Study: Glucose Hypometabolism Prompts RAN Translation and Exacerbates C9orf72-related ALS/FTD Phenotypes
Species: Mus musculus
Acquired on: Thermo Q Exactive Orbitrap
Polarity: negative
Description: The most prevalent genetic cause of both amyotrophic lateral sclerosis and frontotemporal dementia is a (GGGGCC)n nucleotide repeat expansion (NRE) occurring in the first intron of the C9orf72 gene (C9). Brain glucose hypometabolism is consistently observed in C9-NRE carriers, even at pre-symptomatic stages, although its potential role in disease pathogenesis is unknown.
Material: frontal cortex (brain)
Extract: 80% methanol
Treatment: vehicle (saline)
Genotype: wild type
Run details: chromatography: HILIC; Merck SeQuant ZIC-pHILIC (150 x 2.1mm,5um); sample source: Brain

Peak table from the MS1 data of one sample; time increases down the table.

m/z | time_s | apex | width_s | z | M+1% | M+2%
147.066 | 435 | 8.4e4 | 11 | - | - | -
124.004 | 435 | 7.4e4 | 32 | - | - | -
153.028 | 435 | 6.2e4 | 15 | - | - | -
246.981 | 435 | 4.4e4 | 26 | - | - | -
118.023 | 435 | 4.1e4 | 88 | - | - | -
165.067 | 435 | 3.6e4 | 70 | - | - | -
313.004 | 435 | 3.5e4 | 37 | - | - | -
330.997 | 435 | 3.2e4 | 14 | - | - | -
283.028 | 435 | 3.1e4 | 33 | - | - | -
135.020 | 435 | 2.7e4 | 136 | - | - | -
231.044 | 435 | 2.3e4 | 6 | - | - | -
280.957 | 435 | 2.1e4 | 11 | - | - | -
145.050 | 436 | 1.7e5 | 32 | - | - | -
429.149 | 436 | 7.4e4 | 12 | - | - | -
321.046 | 436 | 4.3e4 | 11 | - | - | -
336.057 | 436 | 3.9e4 | 11 | - | - | -
263.012 | 436 | 3.8e4 | 26 | - | - | -
354.960 | 436 | 3.7e4 | 14 | - | - | -
128.030 | 436 | 3.6e4 | 21 | - | - | -
113.991 | 436 | 3.4e4 | 39 | - | - | -
543.202 | 436 | 2.9e4 | 11 | - | - | -
258.921 | 436 | 2.7e4 | 30 | - | - | -
302.051 | 436 | 2.7e4 | 19 | - | - | -
361.125 | 436 | 2.7e4 | 12 | - | - | -
198.954 | 436 | 2.7e4 | 30 | - | - | -
131.023 | 436 | 2.6e4 | 45 | - | - | -
106.981 | 436 | 2.5e4 | 10 | - | - | -
226.012 | 437 | 3.4e5 | 41 | - | - | -
85.029 | 437 | 3.0e5 | 44 | 1 | 6 | -
197.044 | 437 | 1.6e5 | 9 | - | - | -
223.020 | 437 | 1.4e5 | 36 | - | - | -
311.099 | 437 | 1.0e5 | 16 | - | - | -
349.058 | 437 | 8.4e4 | 11 | - | - | -
299.006 | 437 | 7.3e4 | 35 | - | - | -
305.023 | 437 | 6.7e4 | 34 | - | - | -
110.958 | 437 | 5.9e4 | 11 | - | - | -
199.041 | 437 | 5.6e4 | 11 | - | - | -
224.063 | 437 | 4.2e4 | 9 | - | - | -
100.040 | 437 | 3.8e4 | 50 | - | - | -
313.095 | 437 | 3.4e4 | 13 | - | - | -
391.032 | 437 | 3.0e4 | 14 | - | - | -
340.923 | 437 | 2.8e4 | 30 | - | - | -
321.063 | 437 | 2.5e4 | 10 | - | - | -
173.001 | 437 | 2.4e4 | 23 | - | - | -
253.031 | 439 | 1.8e5 | 42 | - | - | -
147.946 | 439 | 6.4e4 | 75 | - | - | -
322.136 | 439 | 3.7e4 | 9 | - | - | -
216.087 | 439 | 3.5e4 | 14 | - | - | -
131.054 | 439 | 3.4e4 | 13 | - | - | -
304.067 | 439 | 3.1e4 | 10 | - | - | -
141.011 | 439 | 2.9e4 | 41 | - | - | -
349.030 | 439 | 2.4e4 | 26 | - | - | -
149.045 | 440 | 2.0e5 | 20 | - | - | -
228.009 | 440 | 1.1e5 | 40 | - | - | -
181.071 | 440 | 1.0e5 | 11 | - | - | -
209.066 | 440 | 9.5e4 | 17 | - | - | -
148.007 | 440 | 8.1e4 | 15 | - | - | -
169.062 | 440 | 7.7e4 | 13 | - | - | -
130.014 | 440 | 5.6e4 | 51 | - | - | -
161.068 | 440 | 4.4e4 | 11 | - | - | -
175.013 | 440 | 3.8e4 | 35 | - | - | -
124.988 | 440 | 3.0e4 | 24 | - | - | -
227.007 | 440 | 2.8e4 | 6 | - | - | -
204.970 | 440 | 2.5e4 | 18 | - | - | -
387.026 | 440 | 2.5e4 | 26 | - | - | -
145.014 | 441 | 2.4e5 | 41 | - | - | -
381.078 | 441 | 5.2e4 | 18 | - | - | -
121.050 | 441 | 4.6e4 | 11 | - | - | -
139.051 | 441 | 2.8e4 | 108 | - | - | -
361.088 | 441 | 2.6e4 | 9 | - | - | -
117.075 | 441 | 2.6e4 | 147 | - | - | -
364.052 | 442 | 3.4e5 | 20 | - | - | -
275.122 | 442 | 1.5e5 | 15 | - | - | -
250.056 | 442 | 7.8e4 | 36 | - | - | -
144.002 | 442 | 7.2e4 | 31 | - | - | -
255.012 | 442 | 5.9e4 | 26 | - | - | -
292.031 | 442 | 4.7e4 | 29 | - | - | -
118.014 | 442 | 4.7e4 | 31 | - | - | -
218.006 | 442 | 4.5e4 | 73 | - | - | -
337.015 | 442 | 4.3e4 | 21 | - | - | -
215.089 | 442 | 4.1e4 | 11 | - | - | -
193.023 | 442 | 3.5e4 | 42 | - | - | -
272.038 | 442 | 3.1e4 | 21 | - | - | -
352.104 | 442 | 2.8e4 | 35 | - | - | -
382.099 | 442 | 2.8e4 | 13 | - | - | -
130.022 | 444 | 1.5e5 | 45 | - | - | -
382.062 | 444 | 1.1e5 | 29 | 1 | 17 | -
175.024 | 444 | 1.1e5 | 28 | - | - | -
102.028 | 444 | 3.4e4 | 145 | - | - | -
242.966 | 444 | 2.8e4 | 104 | - | - | -
328.093 | 444 | 2.6e4 | 5 | - | - | -
338.117 | 444 | 2.4e4 | 11 | - | - | -
340.034 | 445 | 1.6e5 | 13 | - | - | -
83.014 | 445 | 8.5e4 | 40 | - | - | -
442.147 | 445 | 4.3e4 | 9 | - | - | -
119.039 | 445 | 3.7e4 | 31 | - | - | -
167.017 | 445 | 3.5e4 | 10 | - | - | -
88.988 | 445 | 2.6e4 | 40 | - | - | -
187.072 | 445 | 2.3e4 | 11 | - | - | -
339.983 | 446 | 4.7e4 | 10 | - | - | -
